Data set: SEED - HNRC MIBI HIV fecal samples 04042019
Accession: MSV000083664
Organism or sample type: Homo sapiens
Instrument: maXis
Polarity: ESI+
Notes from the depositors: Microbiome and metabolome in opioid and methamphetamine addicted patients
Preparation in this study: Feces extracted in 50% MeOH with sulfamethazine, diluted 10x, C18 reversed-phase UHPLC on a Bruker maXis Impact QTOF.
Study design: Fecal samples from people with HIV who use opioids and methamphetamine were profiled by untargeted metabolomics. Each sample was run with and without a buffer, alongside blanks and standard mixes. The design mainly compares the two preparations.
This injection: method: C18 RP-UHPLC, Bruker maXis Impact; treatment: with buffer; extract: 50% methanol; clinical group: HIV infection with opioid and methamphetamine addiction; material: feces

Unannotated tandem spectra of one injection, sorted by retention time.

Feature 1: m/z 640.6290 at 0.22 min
over 20%: 112.8953, 114.8923, 119.1037, 155.0802, 157.0779. 5 to 20%: 133.9881, 156.0821, 196.8750, 212.8466, 213.0382, 228.8098, 230.8077, 232.8543, 238.8566, 255.0249, 256.8275, 270.8044, 314.7919.

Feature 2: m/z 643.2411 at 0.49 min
over 20%: 643.2393. up to 5%: 164.9236.

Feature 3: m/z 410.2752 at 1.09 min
over 20%: 154.1232, 172.1322, 216.0958. 5 to 20%: 137.0967, 155.1248, 173.1326, 217.1001. up to 5%: 119.0849, 138.0986.

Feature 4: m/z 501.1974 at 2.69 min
over 20%: 307.0811, 393.2110, 501.1960. 5 to 20%: 261.1305, 305.1574, 325.0924, 349.1843, 351.1073, 369.1187, 413.1426. up to 5%: 215.1348, 288.1513, 327.0926, 350.1837, 394.2221, 395.1379, 457.1768.

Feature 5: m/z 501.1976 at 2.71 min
over 20%: 307.0795, 393.2103, 501.1982. 5 to 20%: 143.1165, 215.1044, 261.1186, 281.0686, 287.1376, 305.1579, 325.0909, 349.1898, 369.1172, 375.1963, 394.2136, 413.1434. up to 5%: 74.0609, 175.1147.

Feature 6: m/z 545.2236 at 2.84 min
over 20%: 437.2363, 545.2234. 5 to 20%: 305.1621, 307.0821, 351.1071, 369.1162, 393.2197, 395.1334, 413.1468, 438.2346, 457.1797. up to 5%: 110.0694, 171.0721, 244.1265, 261.1331, 325.0967, 349.1843, 371.2339.

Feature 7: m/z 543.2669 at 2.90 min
over 20%: 110.0708, 279.1331, 336.2031. 5 to 20%: 70.0658, 195.0869, 237.1323, 280.1364, 306.1200, 324.1318, 393.2234, 439.1577, 440.1651, 510.1959, 522.2661. up to 5%: 166.0605, 171.1486, 302.0972, 538.2245.

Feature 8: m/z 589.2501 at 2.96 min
over 20%: 481.2608, 589.2484. 5 to 20%: 129.1018, 307.0831, 351.1080, 369.1164, 393.2087, 482.2658. up to 5%: 89.0605, 136.0721, 308.0812, 395.1327, 413.1450, 419.2208, 437.2410, 439.1637, 501.1937, 545.2209.

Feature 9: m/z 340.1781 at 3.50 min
over 20%: 84.0828, 89.0599, 110.0714, 133.0850, 199.0916, 338.1807, 340.1807. 5 to 20%: 129.1011, 165.0518.

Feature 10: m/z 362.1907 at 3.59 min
over 20%: 89.0593, 110.0716, 133.0839, 177.1100, 362.1922. 5 to 20%: 129.1026, 166.0904.

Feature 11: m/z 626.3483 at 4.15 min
over 20%: 623.0316, 626.3478. 5 to 20%: 89.0595, 133.0848, 144.0766, 177.1111, 624.0331. up to 5%: 87.0437, 124.0797, 166.0891, 178.1156, 188.1038, 221.1378, 466.2346, 541.0070, 622.0271, 623.3401, 623.8423.

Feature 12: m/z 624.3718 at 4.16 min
over 20%: 622.0277. 5 to 20%: 133.0852, 540.0056. up to 5%: 89.0594, 177.1120, 477.9897, 558.0161.

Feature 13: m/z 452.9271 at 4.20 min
over 20%: 89.0597, 133.0851, 144.0768, 166.0899, 177.1108. 5 to 20%: 102.0687, 134.0880, 174.0720, 196.0847, 221.1388, 233.0702, 437.2333, 439.2332.

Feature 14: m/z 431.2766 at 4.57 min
over 20%: 431.2759. 5 to 20%: 429.2594.

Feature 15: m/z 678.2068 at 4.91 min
over 20%: 168.0113, 253.0999, 404.2007, 522.1672. 5 to 20%: 69.0350, 113.0582, 254.1078, 405.2052, 406.1974, 507.2604, 523.1707, 524.1578. up to 5%: 84.0807, 202.1603, 245.1618, 369.1682, 675.2559, 678.2058.

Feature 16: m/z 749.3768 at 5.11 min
over 20%: 519.2430, 536.2698, 580.2583, 581.2616, 651.4081, 652.4089. 5 to 20%: 98.0053, 129.0512, 171.0926, 240.0790, 434.2442, 465.2522, 492.2872, 520.2401, 537.2812, 562.2424, 582.2579, 653.4130.

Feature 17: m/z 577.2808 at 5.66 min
over 20%: 142.9377, 311.1256. 5 to 20%: 312.1290, 313.1250. up to 5%: 329.1357.

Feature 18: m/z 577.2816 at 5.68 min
over 20%: 142.9380, 311.1260. 5 to 20%: 312.1301. up to 5%: 313.1234, 329.1371.

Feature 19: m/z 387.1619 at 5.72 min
over 20%: 136.9210, 154.9313, 172.9423, 190.9525, 305.1098, 323.1188, 341.1286. 5 to 20%: 138.9176, 147.1170, 208.9626, 261.1724, 325.2516, 359.1392. up to 5%: 145.0988, 199.1497, 211.1447, 306.1084, 342.1280.

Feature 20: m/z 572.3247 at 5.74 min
over 20%: 120.9557, 142.9377, 289.1434, 311.1263. 5 to 20%: 290.1465. up to 5%: 133.0880, 136.9212, 138.9672, 291.1423, 307.1569, 323.1169, 569.3253, 570.3350.

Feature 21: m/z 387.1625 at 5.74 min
over 20%: 136.9206, 154.9315, 172.9415, 190.9527, 323.1197, 341.1305. 5 to 20%: 138.9176, 305.1076, 325.2555, 359.1420. up to 5%: 145.1004, 156.9284, 174.9420, 243.1650, 306.1129, 342.1367.

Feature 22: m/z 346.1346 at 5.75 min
over 20%: 136.9211, 154.9315, 172.9426. 5 to 20%: 138.9182, 190.9533, 305.1090, 341.1292. up to 5%: 156.9305, 225.1518, 261.1727.

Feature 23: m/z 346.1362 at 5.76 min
over 20%: 136.9209, 154.9313, 172.9410, 190.9533. 5 to 20%: 156.9278, 243.1626. up to 5%: 138.9173, 261.1758, 305.1058, 341.1340.

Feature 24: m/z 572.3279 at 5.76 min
over 20%: 120.9557, 289.1443, 311.1265. 5 to 20%: 89.0597, 133.0837, 142.9370, 147.0817, 259.2039, 290.1471, 291.1396, 569.3195, 570.3367. up to 5%: 138.9707, 177.1109, 329.1341, 481.2629, 522.3105, 525.2816.

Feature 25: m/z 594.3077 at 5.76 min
over 20%: 311.1255. 5 to 20%: 142.9381, 312.1281, 313.1227. up to 5%: 329.1363.

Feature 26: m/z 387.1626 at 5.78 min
over 20%: 136.9204, 154.9312, 172.9424, 190.9526, 305.1070, 341.1315. 5 to 20%: 138.9193, 261.1754, 323.1218, 342.1409, 359.1422. up to 5%: 156.9302, 174.9380, 208.9637, 210.8896, 325.1172.

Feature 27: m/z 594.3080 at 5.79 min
over 20%: 311.1258. 5 to 20%: 142.9380, 312.1287. up to 5%: 313.1227, 329.1347.

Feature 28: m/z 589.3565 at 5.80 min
over 20%: 120.9557, 289.1439, 311.1253. 5 to 20%: 89.0602, 133.0859, 136.9198, 142.9378, 154.9301, 172.9410, 190.9533, 259.2043, 290.1491, 291.1353, 323.1203, 341.1286, 425.0660, 569.3095. up to 5%: 173.0965.

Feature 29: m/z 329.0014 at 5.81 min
over 20%: 123.0257, 175.9402, 238.0459, 329.0013. 5 to 20%: 124.0264, 221.0876, 239.0506. up to 5%: 128.0270, 226.0554.

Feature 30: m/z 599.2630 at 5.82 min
over 20%: 311.1254. 5 to 20%: 142.9382, 312.1275, 313.1252, 599.2574. up to 5%: 89.0616, 133.0850, 329.1317.

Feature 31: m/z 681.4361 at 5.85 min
over 20%: 415.2812, 416.2855. 5 to 20%: 358.2773, 417.2863, 433.2921. up to 5%: 357.2779, 434.2976.

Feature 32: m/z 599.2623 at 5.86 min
over 20%: 311.1257. 5 to 20%: 142.9371, 312.1280, 313.1250, 329.1336, 599.2629.

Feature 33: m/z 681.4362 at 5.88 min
over 20%: 415.2806, 416.2859. 5 to 20%: 433.2917. up to 5%: 293.2186, 357.2772, 434.2950, 632.3718, 632.8790.

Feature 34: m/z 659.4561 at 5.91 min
over 20%: 357.2784, 358.2820. 5 to 20%: 215.1782, 254.2102, 339.2672. up to 5%: 135.1161, 195.1369, 221.1527, 247.1685, 261.1837, 275.2002, 321.2581, 359.2836.

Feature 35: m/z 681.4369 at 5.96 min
over 20%: 415.2814, 416.2845. 5 to 20%: 293.2186, 413.2668, 433.2912. up to 5%: 414.2713, 417.2881, 434.2923.

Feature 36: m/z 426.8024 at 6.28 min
over 20%: 90.0549, 259.1566, 266.1780, 284.1886, 302.1999, 310.1686, 328.1787, 346.1894. 5 to 20%: 223.1346, 241.1462, 267.1826, 272.2205, 285.1919, 303.2022, 311.1714, 320.2092, 329.1819, 399.2155.

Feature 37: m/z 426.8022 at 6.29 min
over 20%: 90.0550, 259.1575, 266.1788, 284.1893, 302.1997, 310.1666, 328.1786, 346.1907. 5 to 20%: 223.1369, 241.1472, 261.1757, 267.1828, 272.2198, 285.1914, 303.2033, 311.1703, 320.2108, 329.1833.

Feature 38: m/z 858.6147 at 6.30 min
over 20%: 316.1852. 5 to 20%: 317.1886. up to 5%: 758.4745.

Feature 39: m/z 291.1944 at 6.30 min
over 20%: 241.1455, 259.1567, 266.1788, 284.1879. 5 to 20%: 81.9956, 90.0538, 112.0338, 128.0013, 164.0217, 223.1367, 225.1540, 235.0619, 239.1316, 261.1716, 267.1783, 270.1704, 277.1650, 285.1949.

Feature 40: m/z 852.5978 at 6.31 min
over 20%: 311.1257, 316.1854, 581.3832, 582.3862, 757.4697, 758.4745. 5 to 20%: 310.1684, 328.1789, 346.1898, 399.2159, 752.5137, 753.5184, 759.4767. up to 5%: 133.0860, 312.1280, 537.3924, 583.3887, 599.3917.

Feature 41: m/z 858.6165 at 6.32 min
over 20%: 316.1855. 5 to 20%: 317.1889. up to 5%: 758.4752.

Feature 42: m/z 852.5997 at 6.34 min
over 20%: 311.1258, 316.1855, 581.3840, 582.3881, 757.4709, 758.4748. 5 to 20%: 310.1688, 312.1280, 328.1797, 346.1890, 399.2148, 537.3944, 583.3931, 752.5143, 753.5184, 759.4762, 779.4545. up to 5%: 599.3912.

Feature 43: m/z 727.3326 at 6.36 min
over 20%: 727.3319. up to 5%: 89.0598, 133.0851, 214.1517, 233.1928, 277.2156, 294.2053, 313.2726, 314.2834, 316.1844, 454.2887, 607.3858, 625.3987, 626.4062, 627.3937, 647.4386, 676.8954, 725.4089.

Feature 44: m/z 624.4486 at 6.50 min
over 20%: 622.0288. 5 to 20%: 540.0062. up to 5%: 477.9889, 558.0162, 624.4464.

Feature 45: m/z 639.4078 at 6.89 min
over 20%: 639.4078. 5 to 20%: 637.3922.

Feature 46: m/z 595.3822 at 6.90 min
over 20%: 595.3812. 5 to 20%: 593.3645.

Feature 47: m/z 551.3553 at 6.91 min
over 20%: 551.3549. 5 to 20%: 549.3406.

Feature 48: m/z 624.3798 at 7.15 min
over 20%: 622.0286, 624.3796. 5 to 20%: 540.0055. up to 5%: 477.9892, 558.0172.

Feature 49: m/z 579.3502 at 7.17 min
over 20%: 579.3502. up to 5%: 87.0436.

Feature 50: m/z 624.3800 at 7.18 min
over 20%: 622.0289, 624.3802. 5 to 20%: 540.0064. up to 5%: 477.9890, 558.0178.

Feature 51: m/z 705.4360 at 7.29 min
over 20%: 86.0059, 130.0315, 133.0865, 147.0792, 165.0911, 174.0573, 218.0830, 233.1899, 262.1104, 277.2147, 321.2426, 705.4375. 5 to 20%: 89.0603, 121.0643, 177.1132, 193.1211, 209.1160, 234.1911.

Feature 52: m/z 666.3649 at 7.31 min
over 20%: 666.3646. up to 5%: 87.9995, 121.0611, 130.0304, 132.0259, 133.0828, 144.0763, 165.0891, 174.0566, 177.1134, 233.1900, 234.1899, 277.2179, 278.2144, 607.3826, 608.3983, 663.4067, 664.4144.

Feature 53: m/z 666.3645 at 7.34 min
over 20%: 666.3638. up to 5%: 86.0104, 89.0606, 102.0674, 133.0848, 144.0749, 165.0916, 177.1116, 233.1895, 234.1911, 277.0951, 277.2171, 278.2235, 607.3806, 608.3903, 663.4142, 664.4611.

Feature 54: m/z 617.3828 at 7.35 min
over 20%: 130.0315, 174.0587, 233.1896, 277.2150, 393.9698, 455.9887, 475.9974, 477.9883, 540.0043, 558.0159. 5 to 20%: 86.0061, 121.0636, 165.0910, 218.0823, 331.9496, 413.9749, 415.9722, 617.3823.

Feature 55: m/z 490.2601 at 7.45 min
over 20%: 490.2597. 5 to 20%: 487.3611. up to 5%: 165.0900, 233.1837, 277.2145, 317.2114, 377.2622, 378.1388, 431.2777, 488.3675.

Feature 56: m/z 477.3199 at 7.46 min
over 20%: 477.3160. 5 to 20%: 323.2506, 475.2950. up to 5%: 353.0222, 363.1724.

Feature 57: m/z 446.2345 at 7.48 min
over 20%: 446.2328. 5 to 20%: 443.3339. up to 5%: 233.1868, 337.1562, 387.2502, 431.3152.

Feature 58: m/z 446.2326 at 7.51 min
over 20%: 446.2338. 5 to 20%: 443.3362. up to 5%: 233.1872, 444.3383.

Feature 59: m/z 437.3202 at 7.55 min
over 20%: 419.3091, 420.3123, 437.3181. 5 to 20%: 101.0581, 283.2168, 421.3028. up to 5%: 128.9541.

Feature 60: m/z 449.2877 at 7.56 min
over 20%: 447.3099, 449.2861. 5 to 20%: 446.2344, 447.2339. up to 5%: 136.0760.
